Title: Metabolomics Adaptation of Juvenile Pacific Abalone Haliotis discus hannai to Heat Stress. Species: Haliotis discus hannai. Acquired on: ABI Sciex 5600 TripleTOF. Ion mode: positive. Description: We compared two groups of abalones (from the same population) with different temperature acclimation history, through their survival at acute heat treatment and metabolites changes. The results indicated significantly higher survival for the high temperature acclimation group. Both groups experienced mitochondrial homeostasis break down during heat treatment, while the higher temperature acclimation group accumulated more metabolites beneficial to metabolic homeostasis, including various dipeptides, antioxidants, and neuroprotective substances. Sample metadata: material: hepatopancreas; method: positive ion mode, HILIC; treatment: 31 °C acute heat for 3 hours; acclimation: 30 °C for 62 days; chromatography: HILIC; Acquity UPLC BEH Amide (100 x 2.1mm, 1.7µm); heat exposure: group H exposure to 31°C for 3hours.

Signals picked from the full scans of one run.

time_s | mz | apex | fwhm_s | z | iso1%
344 | 138.054 | 7.9e3 | 5 | - | -
344 | 305.143 | 7.3e3 | 4 | - | -
344 | 349.109 | 7.0e3 | 7 | - | -
344 | 781.333 | 6.5e3 | 2 | - | -
344 | 264.142 | 2.5e3 | 13 | - | -
344 | 803.312 | 2.5e3 | 7 | 1 | 44
344 | 474.263 | 1.9e3 | 10 | - | -
344 | 528.292 | 1.7e3 | 4 | - | -
345 | 260.167 | 1.6e4 | 13 | - | -
345 | 428.202 | 6.4e3 | 4 | 1 | 28
345 | 144.137 | 6.2e3 | 5 | - | -
345 | 585.382 | 4.6e3 | 4 | 1 | 30
345 | 72.044 | 4.0e3 | 4 | - | -
345 | 444.157 | 3.7e3 | 4 | - | -
345 | 387.258 | 3.0e3 | 19 | - | -
345 | 471.316 | 2.8e3 | 12 | - | -
345 | 82.064 | 2.6e3 | 18 | - | -
345 | 552.187 | 2.4e3 | 4 | - | -
345 | 469.335 | 2.0e3 | 20 | - | -
345 | 385.244 | 1.9e3 | 20 | - | -
345 | 387.137 | 1.8e3 | 12 | - | -
346 | 359.216 | 2.1e4 | 4 | 1 | 21
346 | 472.299 | 1.2e4 | 7 | 1 | 33
346 | 314.170 | 7.8e3 | 5 | - | -
346 | 522.226 | 7.8e3 | 5 | 1 | 27
346 | 651.270 | 6.1e3 | 4 | 1 | 34
346 | 886.351 | 4.5e3 | 5 | 1 | 51
346 | 156.101 | 4.4e3 | 5 | - | -
346 | 178.106 | 4.0e3 | 5 | - | -
346 | 336.151 | 3.2e3 | 4 | - | -
346 | 597.217 | 2.8e3 | 4 | - | -
346 | 142.085 | 2.7e3 | 16 | - | -
346 | 525.140 | 2.6e3 | 13 | - | -
346 | 239.629 | 2.1e3 | 6 | - | -
346 | 125.089 | 1.8e3 | 18 | - | -
346 | 403.193 | 1.7e3 | 7 | - | -
346 | 1053.707 | 1.4e4 | 4 | 2 | 76
346 | 1053.457 | 1.3e4 | 4 | 2 | 97
346 | 188.034 | 7.9e3 | 4 | - | -
346 | 560.146 | 6.6e3 | 3 | - | -
346 | 781.283 | 6.3e3 | 3 | - | -
346 | 337.105 | 4.1e3 | 3 | - | -
346 | 418.288 | 3.8e3 | 6 | - | -
346 | 422.209 | 3.8e3 | 3 | - | -
346 | 169.096 | 3.3e3 | 5 | - | -
346 | 580.218 | 3.0e3 | 3 | - | -
346 | 843.363 | 2.9e3 | 3 | - | -
346 | 292.138 | 2.8e3 | 5 | - | -
346 | 1059.203 | 2.4e3 | 3 | - | -
346 | 609.290 | 2.1e3 | 3 | - | -
346 | 1058.955 | 2.1e3 | 3 | - | -
346 | 627.249 | 1.7e3 | 3 | - | -
347 | 963.174 | 2.0e4 | 3 | - | -
347 | 488.125 | 1.8e4 | 3 | - | -
347 | 435.077 | 1.5e4 | 3 | 1 | 17
347 | 371.065 | 1.4e4 | 4 | 1 | 18
347 | 166.052 | 1.4e4 | 5 | - | -
347 | 515.061 | 1.3e4 | 4 | 1 | 16
347 | 246.107 | 8.4e3 | 6 | - | -
347 | 342.068 | 7.0e3 | 3 | - | -
347 | 175.107 | 6.8e3 | 3 | - | -
347 | 985.154 | 6.8e3 | 3 | - | -
347 | 1053.207 | 6.3e3 | 4 | - | -
347 | 164.993 | 6.2e3 | 3 | - | -
347 | 805.330 | 5.5e3 | 5 | 1 | 34
347 | 284.159 | 4.9e3 | 9 | - | -
347 | 179.043 | 4.0e3 | 3 | - | -
347 | 843.165 | 3.2e3 | 3 | - | -
347 | 1007.136 | 3.2e3 | 3 | - | -
347 | 550.232 | 3.1e3 | 5 | - | -
347 | 783.342 | 3.0e3 | 5 | - | -
347 | 265.137 | 2.4e3 | 4 | - | -
347 | 759.298 | 2.4e3 | 4 | - | -
347 | 197.127 | 2.2e3 | 5 | - | -
347 | 370.100 | 1.8e3 | 3 | - | -
348 | 160.059 | 1.2e4 | 3 | - | -
348 | 555.187 | 1.0e4 | 5 | 1 | 30
348 | 606.258 | 8.0e3 | 2 | - | -
348 | 628.243 | 3.5e3 | 3 | - | -
348 | 266.111 | 3.2e3 | 5 | - | -
348 | 274.139 | 2.7e3 | 6 | - | -
348 | 780.349 | 2.7e3 | 4 | - | -
348 | 431.158 | 2.6e3 | 12 | 1 | 34
348 | 341.180 | 2.5e3 | 3 | - | -
348 | 271.164 | 2.4e3 | 5 | - | -
348 | 565.218 | 2.4e3 | 4 | - | -
348 | 456.197 | 2.1e3 | 5 | - | -
348 | 440.222 | 1.9e3 | 3 | - | -
348 | 501.326 | 1.9e3 | 13 | - | -
348 | 204.086 | 1.9e3 | 5 | - | -
348 | 383.163 | 1.9e3 | 13 | - | -
348 | 463.245 | 1.9e3 | 4 | - | -
348 | 398.200 | 1.7e3 | 8 | - | -
349 | 148.042 | 1.4e4 | 6 | - | -
349 | 288.201 | 1.3e4 | 3 | - | -
349 | 310.175 | 1.2e4 | 14 | 1 | 21
349 | 365.104 | 1.2e4 | 3 | - | -
349 | 345.201 | 6.3e3 | 5 | 1 | 32
349 | 319.110 | 6.2e3 | 5 | - | -
349 | 272.042 | 5.8e3 | 4 | - | -
349 | 458.285 | 5.5e3 | 4 | 1 | 28
349 | 255.096 | 4.9e3 | 10 | - | -
349 | 772.368 | 4.5e3 | 6 | 1 | 42
349 | 651.260 | 4.2e3 | 3 | - | -
349 | 594.198 | 3.6e3 | 3 | - | -
349 | 571.160 | 3.3e3 | 7 | - | -
349 | 446.149 | 2.9e3 | 4 | - | -
349 | 447.156 | 2.6e3 | 7 | - | -
349 | 480.266 | 1.7e3 | 4 | - | -
349 | 316.184 | 1.7e3 | 18 | - | -
349 | 244.128 | 9.2e3 | 5 | - | -
349 | 405.146 | 7.5e3 | 12 | - | -
349 | 243.169 | 7.2e3 | 17 | - | -
349 | 123.054 | 5.2e3 | 18 | - | -
349 | 962.365 | 4.9e3 | 3 | - | -
349 | 110.059 | 2.7e3 | 18 | - | -
349 | 444.266 | 2.5e3 | 5 | - | -
349 | 159.020 | 2.3e3 | 5 | - | -
349 | 388.243 | 2.0e3 | 18 | - | -
350 | 111.043 | 2.1e4 | 19 | - | -
350 | 350.179 | 8.5e3 | 4 | - | -
350 | 379.119 | 5.9e3 | 8 | - | -
350 | 414.999 | 4.7e3 | 3 | - | -
350 | 214.142 | 4.2e3 | 19 | - | -
350 | 403.227 | 2.2e3 | 3 | - | -
350 | 451.140 | 1.9e3 | 8 | - | -
350 | 976.419 | 1.7e3 | 3 | - | -
351 | 232.074 | 6.4e3 | 19 | - | -
351 | 471.352 | 5.9e3 | 4 | - | -
351 | 129.073 | 3.4e3 | 10 | - | -
351 | 201.158 | 1.8e3 | 7 | - | -
352 | 406.130 | 1.0e4 | 7 | - | -
352 | 682.249 | 6.0e3 | 3 | 1 | 27
352 | 340.257 | 3.2e3 | 6 | - | -
352 | 698.224 | 2.1e3 | 3 | - | -
352 | 384.149 | 1.7e3 | 13 | - | -
353 | 189.122 | 2.2e4 | 3 | - | -
353 | 203.113 | 1.7e4 | 4 | - | -
353 | 114.090 | 1.6e4 | 11 | - | -
353 | 169.057 | 1.0e4 | 4 | - | -
353 | 298.105 | 7.1e3 | 3 | - | -
353 | 151.046 | 4.6e3 | 5 | - | -
353 | 152.031 | 3.7e3 | 4 | - | -
353 | 104.069 | 3.6e3 | 4 | - | -
353 | 326.107 | 3.1e3 | 5 | - | -
353 | 101.069 | 3.1e3 | 4 | - | -
353 | 224.127 | 2.9e3 | 8 | - | -
353 | 519.228 | 2.8e3 | 4 | - | -
353 | 387.261 | 2.6e3 | 8 | - | -
353 | 457.337 | 2.5e3 | 16 | - | -
353 | 158.065 | 2.4e3 | 3 | - | -
353 | 188.126 | 2.1e3 | 14 | - | -
353 | 288.074 | 1.9e3 | 6 | - | -
353 | 595.279 | 8.2e3 | 4 | - | -
353 | 995.452 | 5.3e3 | 3 | 1 | 50
353 | 357.221 | 4.3e3 | 4 | - | -
353 | 213.122 | 3.4e3 | 17 | - | -
353 | 191.040 | 3.4e3 | 5 | - | -
353 | 447.243 | 2.9e3 | 4 | - | -
353 | 225.158 | 2.5e3 | 16 | - | -
353 | 713.427 | 2.2e3 | 4 | - | -
353 | 345.236 | 2.2e3 | 3 | - | -
353 | 357.718 | 1.7e3 | 3 | - | -
354 | 166.085 | 1.6e4 | 4 | - | -
354 | 381.198 | 6.3e3 | 4 | 1 | 32
354 | 288.227 | 6.2e3 | 4 | - | -
354 | 102.054 | 2.5e3 | 20 | - | -
354 | 404.274 | 2.1e3 | 3 | - | -
354 | 202.143 | 1.7e3 | 6 | - | -
355 | 261.101 | 1.3e4 | 2 | - | -
355 | 192.121 | 1.2e4 | 4 | - | -
355 | 220.104 | 8.4e3 | 4 | - | -
355 | 742.311 | 5.5e3 | 5 | 1 | 47
355 | 305.066 | 4.3e3 | 3 | - | -
355 | 681.277 | 3.8e3 | 4 | - | -
355 | 226.078 | 3.7e3 | 3 | - | -
355 | 855.418 | 3.6e3 | 4 | - | -
355 | 319.196 | 3.5e3 | 8 | - | -
355 | 417.222 | 2.9e3 | 3 | - | -
355 | 650.271 | 2.9e3 | 3 | - | -
355 | 283.081 | 2.0e4 | 4 | 1 | 18
355 | 299.058 | 7.2e3 | 4 | - | -
355 | 498.399 | 6.9e3 | 6 | - | -
355 | 628.289 | 6.2e3 | 3 | - | -
355 | 106.049 | 3.9e3 | 3 | - | -
355 | 833.434 | 3.8e3 | 5 | 1 | 34
355 | 400.103 | 1.7e3 | 4 | - | -
356 | 145.675 | 1.5e4 | 4 | - | -
356 | 158.116 | 5.5e3 | 3 | - | -
356 | 255.170 | 4.5e3 | 5 | - | -
356 | 537.163 | 3.9e3 | 13 | - | -
356 | 455.347 | 3.1e3 | 31 | - | -
356 | 445.118 | 2.1e3 | 2 | - | -
356 | 462.143 | 2.1e3 | 17 | - | -
356 | 60.080 | 9.9e3 | 4 | - | -
356 | 161.091 | 3.8e3 | 5 | - | -
356 | 764.289 | 3.8e3 | 5 | 1 | 34
356 | 685.202 | 3.7e3 | 5 | - | -
356 | 422.103 | 3.4e3 | 9 | - | -
356 | 409.218 | 2.4e3 | 4 | - | -
356 | 937.309 | 1.8e3 | 5 | - | -
356 | 612.179 | 1.8e3 | 33 | - | -
357 | 175.118 | 5.7e3 | 14 | - | -
357 | 491.296 | 4.0e3 | 5 | - | -
357 | 539.155 | 2.3e3 | 7 | 1 | 40
357 | 366.197 | 1.8e3 | 9 | - | -
357 | 962.368 | 1.8e3 | 3 | - | -
358 | 280.140 | 1.1e4 | 4 | - | -
358 | 304.222 | 6.5e3 | 5 | - | -
358 | 340.112 | 3.8e3 | 4 | - | -
358 | 296.096 | 3.7e3 | 5 | - | -
358 | 290.116 | 1.3e4 | 4 | 1 | 29
358 | 446.150 | 1.1e4 | 3 | - | -
358 | 187.106 | 8.7e3 | 5 | - | -
358 | 296.100 | 5.7e3 | 5 | - | -
358 | 342.147 | 5.2e3 | 4 | - | -
358 | 484.101 | 5.0e3 | 3 | - | -
358 | 921.338 | 5.0e3 | 5 | 1 | 46
358 | 468.131 | 4.9e3 | 4 | - | -
358 | 144.065 | 4.9e3 | 5 | - | -
358 | 262.129 | 4.0e3 | 4 | - | -
358 | 251.183 | 3.4e3 | 13 | - | -
358 | 120.065 | 3.4e3 | 6 | - | -
358 | 308.161 | 3.3e3 | 3 | - | -
358 | 497.270 | 2.9e3 | 4 | - | -
358 | 159.032 | 2.9e3 | 16 | - | -
358 | 360.222 | 2.6e3 | 4 | - | -
358 | 367.231 | 2.2e3 | 10 | - | -
358 | 508.315 | 2.1e3 | 3 | - | -
358 | 506.225 | 2.0e3 | 3 | - | -
358 | 154.042 | 1.9e3 | 3 | - | -
358 | 316.189 | 1.8e3 | 9 | - | -
359 | 258.180 | 1.8e4 | 6 | - | -
359 | 257.147 | 1.0e4 | 3 | - | -
359 | 132.101 | 6.8e3 | 9 | - | -
359 | 331.184 | 6.6e3 | 3 | - | -
359 | 278.061 | 6.0e3 | 3 | - | -
359 | 285.252 | 4.0e3 | 7 | - | -
359 | 371.068 | 3.7e3 | 5 | - | -
359 | 974.370 | 3.6e3 | 3 | - | -
359 | 104.069 | 3.2e3 | 3 | - | -
359 | 239.148 | 2.5e3 | 3 | - | -
359 | 173.102 | 2.3e3 | 3 | - | -
359 | 353.166 | 2.1e3 | 5 | - | -
359 | 428.311 | 1.7e3 | 27 | - | -
360 | 341.056 | 1.7e4 | 5 | - | -
360 | 1011.422 | 1.7e4 | 3 | 1 | 50
360 | 380.152 | 1.0e4 | 4 | - | -
360 | 989.437 | 7.0e3 | 3 | 1 | 32
360 | 95.059 | 6.9e3 | 8 | - | -
360 | 246.637 | 6.0e3 | 6 | - | -
360 | 200.048 | 5.3e3 | 3 | - | -
360 | 355.098 | 4.7e3 | 5 | - | -
360 | 1027.393 | 4.5e3 | 3 | 1 | 51
360 | 185.127 | 3.6e3 | 4 | - | -
360 | 822.406 | 3.6e3 | 4 | 1 | 47
360 | 271.164 | 3.4e3 | 5 | - | -
360 | 396.126 | 3.4e3 | 4 | - | -
360 | 495.222 | 3.3e3 | 3 | - | -
360 | 273.179 | 3.3e3 | 6 | - | -
360 | 226.142 | 2.9e3 | 5 | - | -
360 | 222.133 | 2.8e3 | 6 | - | -
360 | 140.067 | 2.6e3 | 16 | - | -
360 | 378.224 | 2.4e3 | 3 | - | -
360 | 343.220 | 2.1e3 | 25 | - | -
360 | 379.074 | 1.9e3 | 8 | - | -
360 | 346.206 | 1.9e3 | 8 | - | -
360 | 301.211 | 1.9e3 | 8 | - | -
360 | 221.083 | 1.9e3 | 18 | - | -
360 | 487.317 | 1.8e3 | 9 | - | -
360 | 112.086 | 1.1e4 | 9 | - | -
360 | 250.048 | 1.1e4 | 4 | - | -
360 | 268.114 | 9.8e3 | 6 | - | -
360 | 657.217 | 5.4e3 | 6 | - | -
360 | 265.087 | 5.0e3 | 5 | - | -
360 | 860.365 | 2.9e3 | 5 | 1 | 59
361 | 247.128 | 1.6e4 | 3 | 1 | 13
361 | 179.072 | 1.1e4 | 4 | - | -
361 | 117.054 | 4.1e3 | 4 | - | -
361 | 350.206 | 1.7e3 | 4 | - | -
362 | 365.104 | 8.1e3 | 6 | - | -
362 | 439.154 | 5.3e3 | 4 | 1 | 24
362 | 1057.701 | 4.1e3 | 3 | - | -
362 | 1057.453 | 3.8e3 | 3 | 2 | 92
362 | 785.316 | 3.8e3 | 4 | 1 | 47
362 | 136.060 | 2.9e3 | 5 | - | -
362 | 344.217 | 2.7e3 | 27 | - | -
362 | 1058.204 | 2.5e3 | 4 | - | -
362 | 240.121 | 2.1e3 | 8 | - | -
362 | 763.335 | 2.0e3 | 4 | - | -
362 | 407.108 | 1.8e3 | 4 | - | -
362 | 148.059 | 1.3e4 | 4 | - | -
362 | 392.200 | 8.7e3 | 8 | - | -
362 | 311.144 | 7.2e3 | 3 | - | -
362 | 333.084 | 5.2e3 | 4 | - | -
362 | 419.212 | 3.7e3 | 4 | - | -
362 | 180.100 | 3.6e3 | 6 | - | -
362 | 459.110 | 3.1e3 | 7 | - | -
362 | 398.155 | 2.7e3 | 5 | - | -
362 | 852.366 | 2.6e3 | 4 | 2 | 100
362 | 860.884 | 2.4e3 | 4 | 2 | 93
362 | 204.085 | 2.2e3 | 6 | - | -
362 | 172.132 | 2.2e3 | 7 | - | -
362 | 464.186 | 2.1e3 | 3 | - | -
362 | 1046.423 | 2.0e3 | 4 | 1 | 55
363 | 266.158 | 8.5e3 | 4 | - | -
363 | 306.142 | 5.7e3 | 5 | 1 | 17
363 | 255.096 | 4.8e3 | 7 | - | -
363 | 829.303 | 3.8e3 | 3 | 1 | 43
363 | 463.237 | 2.8e3 | 4 | - | -
363 | 624.302 | 2.5e3 | 6 | 2 | 60
363 | 756.307 | 2.3e3 | 3 | - | -
363 | 322.115 | 2.1e3 | 4 | - | -
363 | 238.127 | 2.0e3 | 4 | - | -
364 | 101.059 | 1.9e4 | 4 | - | -
364 | 284.158 | 1.8e4 | 4 | - | -
364 | 294.144 | 1.4e4 | 4 | - | -
364 | 366.200 | 7.0e3 | 4 | - | -
364 | 291.117 | 5.3e3 | 4 | - | -
364 | 348.138 | 3.6e3 | 3 | - | -
364 | 376.242 | 2.6e3 | 4 | - | -
364 | 411.209 | 1.8e3 | 7 | - | -
364 | 72.080 | 1.8e3 | 4 | - | -
364 | 477.165 | 1.7e3 | 5 | - | -
365 | 232.116 | 1.4e4 | 4 | - | -
365 | 338.070 | 1.4e4 | 3 | 1 | 13
365 | 389.227 | 5.7e3 | 6 | 1 | 23
365 | 416.116 | 3.0e3 | 4 | - | -
365 | 343.025 | 2.4e3 | 4 | - | -
365 | 388.247 | 1.9e3 | 8 | - | -
365 | 210.608 | 1.2e4 | 4 | - | -
365 | 204.122 | 1.0e4 | 3 | - | -
365 | 343.152 | 5.3e3 | 4 | - | -
365 | 234.133 | 4.9e3 | 4 | - | -
365 | 250.129 | 4.8e3 | 5 | - | -
365 | 314.242 | 2.7e3 | 11 | - | -
365 | 563.240 | 2.5e3 | 3 | - | -
365 | 144.101 | 2.3e3 | 4 | - | -
365 | 384.066 | 2.3e3 | 3 | - | -
365 | 432.222 | 2.2e3 | 3 | - | -
366 | 284.105 | 1.9e4 | 3 | - | -
366 | 175.106 | 1.9e4 | 3 | - | -
366 | 553.165 | 1.8e4 | 3 | - | -
366 | 336.088 | 1.1e4 | 5 | - | -
366 | 257.325 | 1.1e4 | 3 | - | -
366 | 299.196 | 1.0e4 | 4 | - | -
366 | 221.018 | 9.2e3 | 5 | - | -
366 | 404.128 | 7.3e3 | 5 | - | -
366 | 138.053 | 7.0e3 | 10 | - | -
366 | 115.084 | 6.3e3 | 5 | - | -
366 | 283.109 | 6.0e3 | 3 | - | -
366 | 79.054 | 4.5e3 | 3 | - | -
366 | 768.264 | 2.5e3 | 5 | - | -
366 | 701.250 | 2.2e3 | 5 | - | -
366 | 621.294 | 2.0e3 | 6 | - | -
367 | 361.087 | 9.5e3 | 3 | - | -
367 | 157.096 | 5.2e3 | 5 | - | -
367 | 465.261 | 3.3e3 | 5 | - | -
367 | 120.065 | 2.9e3 | 3 | - | -
367 | 324.226 | 2.2e3 | 47 | - | -
367 | 250.986 | 1.7e3 | 18 | - | -
367 | 170.153 | 8.8e3 | 11 | - | -
367 | 622.206 | 8.0e3 | 3 | - | -
367 | 249.156 | 6.9e3 | 12 | - | -
367 | 216.177 | 6.8e3 | 17 | - | -
367 | 300.201 | 5.3e3 | 10 | - | -
367 | 834.372 | 5.1e3 | 3 | 1 | 41
367 | 386.129 | 3.4e3 | 6 | - | -
367 | 223.063 | 3.1e3 | 8 | - | -
367 | 478.264 | 2.7e3 | 7 | - | -
367 | 573.286 | 1.7e3 | 5 | - | -
367 | 740.260 | 1.7e3 | 4 | - | -
368 | 856.354 | 2.0e4 | 3 | 1 | 49
368 | 439.252 | 1.9e4 | 3 | - | -
368 | 428.166 | 8.3e3 | 3 | - | -
368 | 872.329 | 4.5e3 | 4 | - | -
368 | 168.062 | 4.5e3 | 11 | - | -
368 | 851.399 | 4.0e3 | 4 | - | -
368 | 417.693 | 3.9e3 | 2 | - | -
368 | 273.182 | 3.5e3 | 8 | - | -
368 | 420.145 | 3.3e3 | 3 | - | -
368 | 520.185 | 3.2e3 | 12 | - | -
368 | 326.115 | 3.0e3 | 3 | - | -
368 | 197.065 | 2.3e3 | 10 | - | -
368 | 878.336 | 2.1e3 | 3 | - | -
368 | 316.185 | 2.0e3 | 21 | - | -
368 | 391.284 | 1.8e3 | 6 | - | -
368 | 542.254 | 1.8e3 | 6 | - | -
369 | 149.022 | 1.4e4 | 42 | - | -
369 | 356.087 | 7.9e3 | 4 | - | -
369 | 276.143 | 7.6e3 | 5 | - | -
369 | 189.121 | 7.3e3 | 4 | - | -
369 | 248.094 | 6.5e3 | 3 | - | -
369 | 328.130 | 4.6e3 | 7 | - | -
369 | 129.073 | 3.9e3 | 12 | - | -
369 | 387.258 | 3.7e3 | 18 | - | -
369 | 425.173 | 3.6e3 | 3 | - | -
369 | 255.180 | 3.4e3 | 6 | - | -
369 | 525.140 | 2.9e3 | 11 | - | -
369 | 202.143 | 2.8e3 | 18 | - | -
